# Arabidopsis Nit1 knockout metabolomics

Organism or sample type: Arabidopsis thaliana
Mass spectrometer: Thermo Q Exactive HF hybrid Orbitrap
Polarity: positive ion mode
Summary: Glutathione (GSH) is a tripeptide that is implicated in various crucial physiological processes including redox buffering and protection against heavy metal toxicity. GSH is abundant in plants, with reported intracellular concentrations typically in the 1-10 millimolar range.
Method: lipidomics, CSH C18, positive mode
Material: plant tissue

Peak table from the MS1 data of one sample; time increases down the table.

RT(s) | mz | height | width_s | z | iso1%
624 | 579.2937 | 4.8e5 | 14 | 1 | 28
624 | 822.7552 | 4.8e5 | 6 | 1 | 63
624 | 130.1616 | 4.7e5 | 3 | - | -
625 | 880.7453 | 3.8e5 | 4 | - | -
625 | 195.1577 | 3.3e5 | 72 | - | -
626 | 213.2312 | 3.2e5 | 5 | - | -
626 | 874.7871 | 1.0e6 | 5 | 1 | 62
626 | 879.7429 | 6.7e5 | 4 | - | -
627 | 900.8031 | 1.1e6 | 7 | 1 | 51
627 | 905.7582 | 7.2e5 | 6 | 1 | 63
629 | 214.0696 | 3.6e5 | 6 | - | -
629 | 217.0888 | 1.2e6 | 284 | - | -
629 | 159.0306 | 9.8e5 | 79 | - | -
629 | 214.0316 | 4.2e5 | 12 | - | -
629 | 135.0840 | 3.2e5 | 2 | - | -
629 | 142.0042 | 3.1e5 | 19 | - | -
630 | 711.6062 | 5.5e5 | 3 | 1 | 53
632 | 685.5907 | 7.4e5 | 4 | 1 | 49
632 | 383.3677 | 5.9e5 | 3 | 1 | 25
632 | 680.6353 | 4.6e5 | 3 | 1 | 56
635 | 303.1473 | 4.2e5 | 18 | - | -
636 | 927.8212 | 5.7e5 | 3 | 1 | 23
636 | 931.7736 | 3.7e5 | 3 | 1 | 74
636 | 214.1488 | 3.7e5 | 9 | - | -
636 | 371.2409 | 3.2e5 | 10 | - | -
636 | 790.7447 | 1.1e6 | 3 | 1 | 63
636 | 795.7007 | 7.1e5 | 3 | 1 | 60
636 | 926.8182 | 5.9e5 | 4 | - | -
636 | 129.1024 | 5.0e5 | 20 | - | -
637 | 135.0840 | 3.5e5 | 16 | - | -
638 | 130.1614 | 5.8e5 | 8 | - | -
638 | 821.7156 | 3.2e5 | 4 | 1 | 79
639 | 816.7605 | 6.1e5 | 4 | 1 | 73
639 | 409.3835 | 8.4e5 | 4 | 1 | 27
639 | 1023.8950 | 8.7e5 | 6 | 1 | 43
639 | 749.6240 | 4.4e5 | 5 | 1 | 61
640 | 1027.8467 | 8.7e5 | 5 | 1 | 80
641 | 842.7763 | 3.3e6 | 4 | 1 | 61
641 | 214.0709 | 4.4e5 | 21 | - | -
641 | 847.7320 | 1.6e6 | 4 | 1 | 60
641 | 1022.8917 | 1.0e6 | 5 | - | -
642 | 209.0811 | 1.5e6 | 10 | 1 | 12
642 | 167.0341 | 5.5e5 | 10 | - | -
642 | 163.1331 | 1.6e6 | 5 | - | -
643 | 715.5806 | 4.1e5 | 4 | 1 | 49
643 | 327.3049 | 3.6e5 | 4 | - | -
643 | 795.7002 | 1.6e6 | 4 | 1 | 67
643 | 562.5357 | 6.0e5 | 4 | 1 | 45
643 | 285.2581 | 3.4e5 | 3 | - | -
644 | 881.7968 | 8.7e5 | 4 | - | -
644 | 663.4547 | 3.3e5 | 6 | - | -
646 | 880.7914 | 1.2e6 | 4 | - | -
646 | 885.7477 | 3.8e5 | 4 | 1 | 74
646 | 992.8445 | 2.3e6 | 6 | 1 | 74
646 | 997.7997 | 1.9e6 | 4 | 1 | 64
646 | 850.7868 | 5.5e5 | 4 | 1 | 57
646 | 824.7717 | 5.4e5 | 3 | 1 | 54
646 | 747.6084 | 5.4e5 | 5 | - | -
646 | 748.6119 | 4.2e5 | 4 | - | -
647 | 149.0176 | 5.6e5 | 7 | - | -
647 | 876.8028 | 5.7e5 | 5 | 1 | 62
647 | 903.8214 | 4.1e5 | 4 | 1 | 37
648 | 881.7565 | 3.6e5 | 5 | 1 | 53
649 | 902.8183 | 6.1e5 | 5 | - | -
649 | 907.7738 | 4.1e5 | 4 | - | -
650 | 131.1630 | 2.4e6 | 2 | - | -
650 | 214.1492 | 3.4e5 | 8 | - | -
650 | 142.0042 | 3.3e5 | 21 | - | -
651 | 214.0342 | 4.3e5 | 8 | - | -
652 | 131.1626 | 2.6e6 | 6 | - | -
653 | 149.0187 | 5.2e5 | 2 | - | -
653 | 129.1024 | 4.9e5 | 10 | - | -
654 | 150.0269 | 3.6e6 | 9 | - | -
654 | 209.0812 | 1.4e6 | 4 | 1 | 15
654 | 532.4400 | 3.9e5 | 4 | - | -
654 | 928.8329 | 3.6e5 | 3 | 1 | 61
655 | 163.1331 | 1.8e6 | 22 | - | -
655 | 214.1056 | 6.7e5 | 12 | - | -
657 | 978.8654 | 9.6e5 | 4 | 1 | 83
657 | 983.8198 | 4.8e5 | 4 | 1 | 61
657 | 873.7828 | 4.2e5 | 3 | - | -
657 | 868.8276 | 9.1e5 | 3 | - | -
657 | 939.9130 | 8.2e5 | 3 | 1 | 64
657 | 897.8582 | 3.2e5 | 3 | 1 | 61
658 | 890.7631 | 7.2e5 | 3 | 1 | 56
658 | 896.8448 | 3.4e5 | 3 | - | -
658 | 135.0839 | 3.3e5 | 4 | - | -
658 | 830.7761 | 5.0e5 | 3 | 1 | 56
659 | 214.0803 | 1.9e6 | 10 | - | -
659 | 279.1453 | 4.8e5 | 32 | - | -
661 | 214.0994 | 1.5e6 | 11 | - | -
661 | 130.1615 | 4.0e5 | 7 | - | -
662 | 823.7316 | 3.0e6 | 4 | 1 | 56
662 | 844.7916 | 7.2e5 | 4 | 1 | 81
662 | 849.7466 | 4.9e5 | 2 | 1 | 59
662 | 562.5356 | 4.9e5 | 4 | 1 | 52
662 | 463.4302 | 3.6e5 | 3 | 1 | 40
662 | 369.3524 | 3.4e5 | 3 | - | -
665 | 214.1056 | 6.0e5 | 29 | - | -
665 | 214.0707 | 3.8e5 | 3 | - | -
665 | 279.1739 | 4.3e5 | 7 | - | -
666 | 908.8228 | 6.0e5 | 4 | - | -
667 | 258.1501 | 3.3e5 | 14 | - | -
667 | 214.0342 | 4.0e5 | 14 | - | -
668 | 317.1153 | 8.3e5 | 35 | 1 | 21
668 | 823.7316 | 3.3e6 | 3 | 1 | 54
668 | 1025.8311 | 2.6e6 | 7 | 1 | 80
668 | 209.0812 | 2.2e6 | 8 | 1 | 16
668 | 191.0706 | 1.8e6 | 8 | 1 | 15
668 | 747.6087 | 1.3e6 | 6 | 1 | 57
668 | 562.5355 | 1.2e6 | 4 | 1 | 44
668 | 380.2799 | 8.9e5 | 80 | - | -
668 | 167.0341 | 7.6e5 | 9 | - | -
668 | 279.1775 | 6.4e5 | 119 | - | -
668 | 338.3421 | 6.1e5 | 4 | 1 | 23
668 | 393.2908 | 5.9e5 | 23 | - | -
668 | 352.2488 | 5.7e5 | 34 | - | -
668 | 327.3049 | 5.6e5 | 4 | - | -
668 | 121.0286 | 4.9e5 | 26 | - | -
668 | 532.4399 | 4.4e5 | 13 | 1 | 40
668 | 285.2581 | 4.1e5 | 4 | - | -
668 | 265.1439 | 4.0e5 | 5 | - | -
668 | 1047.8907 | 4.0e5 | 2 | 1 | 65
668 | 909.8264 | 3.9e5 | 3 | - | -
668 | 839.7046 | 3.7e5 | 2 | 1 | 50
668 | 463.4306 | 3.4e5 | 2 | - | -
668 | 1046.8918 | 3.3e5 | 3 | - | -
668 | 339.3054 | 3.1e5 | 3 | - | -
668 | 853.8060 | 3.5e5 | 4 | - | -
670 | 279.1414 | 5.4e5 | 139 | - | -
670 | 852.8020 | 4.6e5 | 4 | - | -
670 | 279.1453 | 3.9e5 | 7 | - | -
670 | 1090.9535 | 3.7e5 | 5 | - | -
670 | 130.0501 | 3.4e5 | 9 | - | -
671 | 878.8174 | 3.4e5 | 4 | 1 | 57
671 | 1000.8491 | 3.2e5 | 4 | 1 | 80
671 | 904.8334 | 3.2e5 | 5 | 1 | 55
673 | 371.2408 | 3.9e5 | 10 | - | -
674 | 579.2937 | 6.1e5 | 5 | - | -
674 | 338.2331 | 5.1e5 | 17 | - | -
674 | 214.1439 | 3.2e5 | 6 | - | -
675 | 149.0192 | 6.6e5 | 4 | - | -
677 | 722.6824 | 3.8e6 | 4 | 1 | 51
677 | 727.6378 | 3.0e6 | 4 | 1 | 53
677 | 279.1739 | 3.8e5 | 22 | - | -
677 | 214.1492 | 3.5e5 | 4 | - | -
678 | 214.9552 | 3.3e5 | 4 | - | -
678 | 1006.8959 | 4.4e5 | 3 | 1 | 96
679 | 149.0203 | 7.6e5 | 3 | - | -
679 | 369.3524 | 3.2e5 | 6 | 1 | 23
681 | 214.1091 | 3.5e5 | 7 | - | -
682 | 216.9230 | 9.6e5 | 137 | - | -
682 | 858.8079 | 6.3e5 | 4 | 1 | 67
683 | 209.0812 | 1.9e6 | 8 | - | -
685 | 910.8390 | 5.8e5 | 3 | 1 | 67
686 | 130.1615 | 4.4e5 | 2 | - | -
686 | 214.0708 | 4.3e5 | 10 | - | -
686 | 214.1490 | 3.4e5 | 6 | - | -
687 | 545.5089 | 9.4e5 | 5 | 1 | 44
687 | 846.8072 | 8.2e5 | 4 | 1 | 61
687 | 851.7628 | 5.4e5 | 4 | 1 | 63
687 | 135.0840 | 3.7e5 | 32 | - | -
688 | 414.2702 | 1.2e6 | 19 | - | -
688 | 579.2936 | 4.5e5 | 14 | - | -
688 | 976.8856 | 4.8e5 | 3 | 1 | 83
689 | 214.1470 | 4.1e5 | 11 | - | -
690 | 236.0724 | 2.0e6 | 54 | 1 | 12
690 | 142.0040 | 3.6e5 | 3 | - | -
691 | 880.8329 | 4.9e5 | 6 | 1 | 52
691 | 218.9202 | 4.0e5 | 35 | - | -
691 | 283.2748 | 3.4e5 | 14 | - | -
692 | 214.1021 | 1.6e6 | 140 | - | -
692 | 214.1056 | 6.8e5 | 9 | - | -
693 | 214.0355 | 3.5e5 | 20 | - | -
693 | 545.5093 | 1.1e6 | 4 | 1 | 45
694 | 209.0811 | 2.4e6 | 8 | 1 | 12
694 | 226.9517 | 1.1e6 | 154 | - | -
694 | 323.1971 | 8.4e5 | 20 | 1 | 20
694 | 144.1749 | 7.0e5 | 15 | - | -
694 | 279.1455 | 4.9e5 | 6 | - | -
694 | 233.1126 | 7.3e5 | 129 | - | -
694 | 214.1091 | 3.3e5 | 10 | - | -
695 | 214.0743 | 5.7e5 | 13 | - | -
695 | 135.0840 | 3.8e5 | 7 | - | -
696 | 1058.9997 | 5.0e5 | 4 | - | -
696 | 211.1939 | 3.5e5 | 9 | - | -
696 | 149.0166 | 3.2e5 | 3 | - | -
696 | 214.0320 | 4.2e5 | 17 | - | -
696 | 214.0709 | 4.2e5 | 5 | - | -
697 | 492.4052 | 5.8e5 | 6 | 1 | 44
697 | 1060.0035 | 3.8e5 | 4 | 1 | 56
698 | 732.6619 | 5.2e5 | 5 | - | -
699 | 751.7078 | 6.7e5 | 5 | - | -
699 | 203.1797 | 2.6e6 | 4 | - | -
699 | 745.6272 | 1.1e6 | 6 | 1 | 45
699 | 201.1640 | 1.0e6 | 4 | - | -
699 | 245.2268 | 9.6e5 | 3 | - | -
699 | 737.6963 | 7.5e5 | 3 | - | -
699 | 231.2111 | 3.3e5 | 4 | - | -
699 | 386.3782 | 3.7e6 | 2 | 1 | 37
699 | 707.6720 | 3.3e6 | 3 | 1 | 48
699 | 149.1327 | 3.2e6 | 3 | - | -
699 | 259.2423 | 3.0e6 | 3 | 1 | 23
699 | 181.1762 | 2.8e6 | 4 | 2 | 13
699 | 219.2111 | 2.7e6 | 3 | 1 | 12
699 | 287.2737 | 2.4e6 | 3 | 1 | 18
699 | 181.4218 | 2.4e6 | 3 | - | -
699 | 233.2267 | 2.2e6 | 4 | - | -
699 | 215.1798 | 2.1e6 | 3 | - | -
699 | 205.1955 | 1.7e6 | 3 | - | -
699 | 217.1953 | 1.7e6 | 4 | - | -
699 | 181.4269 | 1.6e6 | 3 | - | -
699 | 313.2893 | 1.5e6 | 4 | - | -
699 | 271.2423 | 1.3e6 | 3 | - | -
699 | 179.1797 | 9.4e5 | 3 | - | -
699 | 159.1170 | 9.4e5 | 3 | - | -
699 | 447.3475 | 8.4e5 | 4 | - | -
699 | 738.7015 | 8.1e5 | 3 | - | -
699 | 193.1955 | 7.6e5 | 4 | - | -
699 | 145.1014 | 7.4e5 | 2 | - | -
699 | 314.2924 | 6.8e5 | 4 | - | -
699 | 261.2581 | 6.6e5 | 3 | - | -
699 | 207.2109 | 3.9e5 | 2 | - | -
700 | 133.1013 | 1.8e6 | 3 | - | -
700 | 285.2580 | 1.6e6 | 3 | 1 | 18
700 | 367.3373 | 3.8e5 | 3 | - | -
700 | 257.2266 | 3.6e6 | 4 | 1 | 23
700 | 189.1641 | 2.3e6 | 4 | 1 | 11
700 | 229.1954 | 1.9e6 | 4 | - | -
700 | 247.2425 | 1.6e6 | 3 | - | -
700 | 304.2104 | 1.4e6 | 2 | - | -
700 | 301.2892 | 1.3e6 | 2 | - | -
700 | 163.1482 | 1.0e6 | 2 | - | -
700 | 299.2738 | 9.2e5 | 4 | - | -
700 | 131.0856 | 8.6e5 | 3 | - | -
700 | 367.4080 | 7.6e5 | 5 | - | -
700 | 241.1952 | 6.8e5 | 3 | - | -
700 | 204.1833 | 3.2e5 | 4 | - | -
701 | 273.2580 | 1.7e6 | 4 | - | -
701 | 371.3051 | 9.2e5 | 2 | - | -
704 | 130.1617 | 4.7e5 | 10 | - | -
704 | 886.8381 | 9.1e5 | 3 | 1 | 81
704 | 214.0705 | 3.5e5 | 3 | - | -
704 | 226.9516 | 7.1e5 | 14 | - | -
704 | 149.0164 | 3.7e5 | 3 | - | -
704 | 224.2009 | 3.3e5 | 4 | - | -
706 | 978.9034 | 4.5e5 | 3 | 1 | 85
706 | 149.0165 | 4.2e5 | 2 | - | -
707 | 216.9231 | 7.5e5 | 15 | - | -
707 | 214.0709 | 3.8e5 | 2 | - | -
708 | 545.5088 | 5.4e5 | 3 | 1 | 40
708 | 874.8387 | 4.7e5 | 3 | 1 | 61
708 | 879.7937 | 3.3e5 | 2 | - | -
708 | 383.3680 | 3.2e5 | 4 | - | -
709 | 944.7695 | 3.3e5 | 2 | 2 | 64
710 | 214.1124 | 3.7e5 | 7 | - | -
710 | 908.8656 | 9.2e5 | 3 | 1 | 72
710 | 276.1991 | 3.4e5 | 19 | - | -
711 | 371.2409 | 3.8e5 | 30 | - | -
712 | 214.0709 | 3.6e5 | 4 | - | -
713 | 308.2077 | 3.1e5 | 8 | - | -
713 | 317.1152 | 6.1e5 | 16 | 1 | 13
713 | 435.3223 | 4.3e5 | 3 | 1 | 20
713 | 579.2934 | 4.1e5 | 3 | - | -
713 | 279.1739 | 6.3e5 | 14 | - | -
714 | 219.0479 | 9.1e5 | 67 | - | -
714 | 214.1091 | 4.3e5 | 4 | - | -
714 | 135.0840 | 3.4e5 | 8 | - | -
716 | 1127.0637 | 1.6e6 | 3 | 1 | 81
717 | 214.0343 | 4.7e5 | 8 | - | -
718 | 752.7280 | 3.5e5 | 3 | - | -
718 | 369.3521 | 1.8e6 | 3 | 1 | 25
718 | 914.8699 | 1.4e6 | 2 | 1 | 75
718 | 954.9015 | 5.8e5 | 2 | 1 | 82
719 | 1017.7889 | 9.9e5 | 2 | 2 | 131
719 | 1020.2874 | 6.9e5 | 2 | - | -
719 | 1017.2881 | 4.9e5 | 2 | - | -
719 | 1020.7863 | 4.0e5 | 2 | - | -
720 | 988.3051 | 7.7e5 | 2 | 2 | 81
720 | 135.0840 | 4.3e5 | 9 | - | -
720 | 545.5088 | 4.0e5 | 4 | - | -
720 | 663.4547 | 3.2e5 | 17 | 1 | 50
721 | 149.0302 | 4.2e5 | 16 | - | -
721 | 1054.7994 | 2.1e6 | 2 | 2 | 148
721 | 1054.2984 | 8.8e5 | 2 | - | -
722 | 1025.3155 | 1.0e6 | 2 | 2 | 98
723 | 1091.8083 | 3.3e6 | 2 | 2 | 185
723 | 214.0803 | 1.7e6 | 33 | - | -
723 | 1091.3082 | 1.5e6 | 2 | - | -
724 | 1061.8249 | 6.4e5 | 2 | 2 | 135
724 | 214.0709 | 4.2e5 | 16 | - | -
725 | 149.0184 | 7.5e5 | 6 | - | -
725 | 1128.3177 | 2.1e6 | 2 | - | -
725 | 947.8575 | 5.5e5 | 2 | 1 | 64
725 | 1195.1271 | 5.1e5 | 2 | 1 | 102
726 | 1099.3340 | 1.4e6 | 1 | 2 | 126
726 | 613.5715 | 5.7e5 | 2 | 1 | 58
726 | 1165.3270 | 1.7e6 | 2 | - | -
726 | 1135.3437 | 3.4e5 | 2 | 2 | 197
727 | 1173.3526 | 1.8e6 | 1 | 2 | 100
727 | 982.9323 | 6.2e5 | 2 | 1 | 67
727 | 545.5096 | 3.5e5 | 2 | - | -
728 | 535.4307 | 1.0e6 | 3 | 1 | 48
728 | 135.0840 | 4.2e5 | 16 | - | -
728 | 543.4932 | 3.3e5 | 4 | - | -
729 | 214.0317 | 4.2e5 | 9 | - | -
729 | 214.1494 | 3.2e5 | 3 | - | -
730 | 996.9489 | 1.3e6 | 2 | 1 | 78
730 | 214.1090 | 4.1e5 | 8 | - | -
730 | 970.9326 | 2.7e6 | 2 | 1 | 78
730 | 613.5719 | 4.7e5 | 2 | - | -
732 | 149.0307 | 4.0e5 | 6 | - | -
732 | 214.1465 | 4.1e5 | 7 | - | -
734 | 130.1615 | 7.3e5 | 15 | - | -
734 | 998.9640 | 1.8e6 | 2 | 1 | 76
735 | 131.1625 | 3.8e6 | 5 | - | -
735 | 380.2800 | 2.0e6 | 37 | - | -
735 | 225.2095 | 1.1e6 | 35 | - | -
735 | 532.4400 | 6.6e5 | 25 | 1 | 43
735 | 265.1440 | 5.1e5 | 12 | - | -
735 | 210.0844 | 4.3e5 | 5 | - | -
735 | 397.3832 | 4.1e5 | 3 | - | -
735 | 480.3962 | 3.3e5 | 3 | - | -
736 | 279.1362 | 3.2e5 | 22 | - | -
737 | 214.1090 | 4.2e5 | 5 | - | -
737 | 1027.9998 | 5.7e5 | 2 | - | -
737 | 1026.9950 | 5.2e5 | 2 | - | -
739 | 211.1939 | 1.3e6 | 35 | - | -
739 | 149.0166 | 5.1e5 | 5 | - | -
739 | 367.3364 | 1.3e6 | 2 | 1 | 16
739 | 1042.9899 | 4.4e5 | 2 | - | -
739 | 130.1615 | 7.6e5 | 5 | - | -
739 | 149.0312 | 3.8e5 | 3 | - | -
741 | 213.1913 | 4.9e5 | 28 | - | -
741 | 149.0303 | 4.5e5 | 9 | - | -
741 | 214.0708 | 3.3e5 | 4 | - | -
741 | 214.1495 | 4.3e5 | 10 | - | -
741 | 1073.0244 | 3.7e5 | 1 | - | -
742 | 659.6346 | 3.3e6 | 2 | 1 | 55
742 | 1115.0842 | 1.8e6 | 2 | 1 | 85
742 | 1129.1003 | 5.5e5 | 2 | - | -
743 | 214.0742 | 7.4e5 | 45 | - | -
743 | 160.0230 | 6.8e5 | 65 | - | -
743 | 144.1749 | 1.2e6 | 59 | 1 | 9
743 | 214.1090 | 4.7e5 | 5 | - | -
744 | 371.3159 | 3.3e5 | 6 | - | -
745 | 214.1056 | 7.4e5 | 62 | - | -
745 | 227.2067 | 3.5e5 | 29 | - | -
745 | 130.1615 | 9.0e5 | 6 | - | -
745 | 338.3420 | 8.7e5 | 36 | - | -
745 | 279.1775 | 8.3e5 | 50 | - | -
745 | 381.2835 | 4.8e5 | 32 | - | -
745 | 214.0709 | 3.8e5 | 17 | - | -
745 | 480.3960 | 3.7e5 | 2 | - | -
745 | 357.1479 | 3.2e5 | 2 | - | -
748 | 857.7387 | 4.3e5 | 2 | - | -
748 | 191.0706 | 3.6e6 | 2 | 1 | 11
748 | 159.0113 | 2.0e6 | 14 | - | -
748 | 479.3933 | 1.7e6 | 37 | 1 | 19
748 | 167.0341 | 1.4e6 | 3 | - | -
748 | 492.4053 | 1.3e6 | 35 | 1 | 30
748 | 352.2488 | 1.0e6 | 34 | - | -
748 | 419.3160 | 5.1e5 | 13 | - | -
748 | 338.2332 | 7.2e5 | 37 | - | -
748 | 368.2706 | 3.4e5 | 16 | - | -
749 | 301.1949 | 3.2e5 | 8 | - | -
749 | 214.0994 | 1.4e6 | 24 | - | -
749 | 214.1463 | 4.3e5 | 10 | - | -
750 | 151.0276 | 4.5e5 | 37 | - | -
750 | 130.1533 | 3.2e5 | 3 | - | -
750 | 149.0165 | 5.9e5 | 9 | - | -
751 | 369.3521 | 3.4e5 | 2 | - | -
751 | 130.0502 | 4.0e5 | 14 | - | -
753 | 279.1453 | 6.9e5 | 44 | - | -
754 | 256.1365 | 3.7e5 | 13 | - | -
754 | 369.3524 | 3.5e5 | 2 | - | -
755 | 121.0286 | 6.0e5 | 45 | - | -
756 | 217.0888 | 1.4e6 | 67 | - | -
756 | 236.0721 | 2.9e6 | 24 | 1 | 12
756 | 214.0778 | 1.8e6 | 398 | - | -
756 | 216.0947 | 1.2e6 | 67 | 1 | 7
757 | 135.0840 | 4.4e5 | 9 | - | -
757 | 214.1484 | 4.0e5 | 14 | - | -
757 | 130.1536 | 3.1e5 | 9 | - | -
757 | 283.2748 | 4.9e5 | 46 | - | -
757 | 214.1090 | 4.4e5 | 19 | - | -
757 | 342.1919 | 3.8e5 | 11 | - | -
758 | 239.2249 | 3.2e5 | 5 | - | -
758 | 149.0309 | 4.4e5 | 8 | - | -
758 | 130.1644 | 4.2e5 | 9 | - | -
759 | 277.9109 | 5.3e5 | 19 | - | -
759 | 256.8210 | 3.3e5 | 18 | - | -
760 | 132.1385 | 1.1e6 | 53 | 1 | 9
760 | 323.1970 | 1.0e6 | 29 | 1 | 22
760 | 435.3222 | 4.5e5 | 5 | 1 | 23
760 | 345.8980 | 3.2e5 | 5 | - | -
761 | 371.2407 | 4.4e5 | 5 | - | -
761 | 579.2936 | 3.7e5 | 5 | 1 | 52
761 | 156.1134 | 2.1e6 | 17 | 1 | 10
761 | 206.8942 | 4.2e5 | 4 | - | -
